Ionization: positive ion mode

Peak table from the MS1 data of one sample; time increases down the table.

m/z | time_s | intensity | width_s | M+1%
539.521 | 972 | 4.7e1 | 6 | -
559.481 | 972 | 3.2e1 | 6 | -
728.670 | 972 | 2.2e1 | 5 | -
593.567 | 973 | 6.4e1 | 7 | -
609.600 | 973 | 5.9e1 | 19 | -
663.637 | 973 | 4.7e1 | 7 | -
654.628 | 973 | 4.6e1 | 4 | -
601.532 | 973 | 4.6e1 | 4 | -
651.634 | 973 | 4.1e1 | 2 | -
561.509 | 973 | 4.1e1 | 9 | -
558.490 | 973 | 3.7e1 | 7 | -
543.562 | 973 | 1.5e1 | 8 | -
545.484 | 973 | 1.4e1 | 3 | -
687.634 | 973 | 3.0e1 | 7 | -
462.840 | 973 | 1.4e1 | 4 | -
902.721 | 973 | 1.1e1 | 5 | -
493.447 | 973 | 1.1e1 | 5 | -
105.953 | 973 | 1.1e1 | 6 | -
611.600 | 974 | 4.1e1 | 6 | -
535.494 | 974 | 4.1e1 | 12 | -
146.977 | 974 | 3.4e1 | 4 | -
599.507 | 974 | 2.3e1 | 5 | -
504.432 | 974 | 2.2e1 | 5 | -
103.953 | 974 | 2.0e1 | 5 | -
534.483 | 974 | 5.7e1 | 4 | -
537.501 | 974 | 4.1e1 | 10 | -
139.987 | 974 | 3.8e1 | 11 | -
659.599 | 974 | 3.7e1 | 6 | -
566.881 | 974 | 2.9e1 | 7 | -
748.746 | 974 | 2.6e1 | 9 | -
527.523 | 974 | 2.6e1 | 7 | -
140.992 | 974 | 2.1e1 | 14 | -
326.863 | 974 | 1.2e1 | 5 | -
546.490 | 975 | 5.0e1 | 6 | -
702.676 | 975 | 4.3e1 | 17 | -
555.555 | 975 | 4.3e1 | 9 | -
742.695 | 975 | 3.1e1 | 10 | -
698.631 | 975 | 2.9e1 | 6 | -
141.956 | 975 | 2.4e1 | 7 | -
678.661 | 975 | 5.1e1 | 4 | -
556.568 | 975 | 4.6e1 | 6 | -
647.623 | 975 | 4.5e1 | 6 | -
184.983 | 975 | 3.4e1 | 5 | -
480.446 | 975 | 2.6e1 | 4 | -
656.595 | 976 | 5.4e1 | 26 | -
677.655 | 976 | 4.2e1 | 4 | -
661.617 | 976 | 5.2e1 | 3 | -
611.621 | 976 | 4.4e1 | 9 | -
542.542 | 976 | 3.6e1 | 6 | -
186.140 | 976 | 1.9e1 | 7 | -
186.981 | 976 | 1.8e1 | 4 | -
870.785 | 976 | 1.1e1 | 4 | -
510.489 | 977 | 6.8e1 | 30 | 47
494.462 | 977 | 3.9e1 | 4 | -
716.682 | 977 | 3.5e1 | 4 | -
740.687 | 977 | 2.0e1 | 5 | -
145.955 | 977 | 1.3e1 | 5 | -
449.343 | 977 | 1.2e1 | 4 | -
520.481 | 977 | 5.0e1 | 6 | 53
362.916 | 977 | 4.2e1 | 5 | -
541.542 | 977 | 3.0e1 | 4 | -
143.957 | 977 | 2.8e1 | 8 | -
401.921 | 977 | 1.8e1 | 5 | -
421.315 | 977 | 1.8e1 | 5 | -
471.322 | 977 | 1.6e1 | 5 | -
614.540 | 978 | 6.8e1 | 4 | -
581.566 | 978 | 6.7e1 | 5 | -
498.487 | 978 | 4.1e1 | 6 | -
533.471 | 978 | 3.0e1 | 5 | -
536.506 | 978 | 6.7e1 | 2 | -
609.590 | 978 | 6.2e1 | 5 | -
645.593 | 978 | 5.4e1 | 15 | -
702.846 | 978 | 2.7e1 | 6 | -
129.986 | 978 | 2.6e1 | 22 | -
141.950 | 978 | 2.2e1 | 5 | -
652.646 | 979 | 6.2e1 | 4 | -
649.625 | 979 | 4.9e1 | 4 | -
577.545 | 979 | 4.2e1 | 5 | -
611.610 | 979 | 3.9e1 | 4 | -
734.748 | 979 | 3.4e1 | 6 | -
699.630 | 979 | 3.0e1 | 4 | -
683.602 | 979 | 2.6e1 | 3 | -
512.501 | 979 | 4.9e1 | 5 | -
586.527 | 979 | 4.8e1 | 6 | -
651.636 | 979 | 3.7e1 | 5 | -
559.486 | 979 | 2.5e1 | 7 | -
685.621 | 979 | 2.1e1 | 4 | -
490.429 | 979 | 1.8e1 | 6 | -
146.979 | 980 | 4.4e1 | 17 | -
494.455 | 980 | 3.9e1 | 3 | -
714.655 | 980 | 3.1e1 | 7 | -
703.654 | 980 | 3.0e1 | 6 | -
487.360 | 980 | 1.9e1 | 5 | -
491.425 | 980 | 1.4e1 | 5 | -
170.092 | 980 | 1.3e1 | 9 | -
787.827 | 980 | 1.3e1 | 5 | -
593.566 | 980 | 6.7e1 | 6 | -
619.574 | 980 | 6.3e1 | 8 | -
692.684 | 980 | 6.0e1 | 9 | -
579.545 | 980 | 5.6e1 | 8 | -
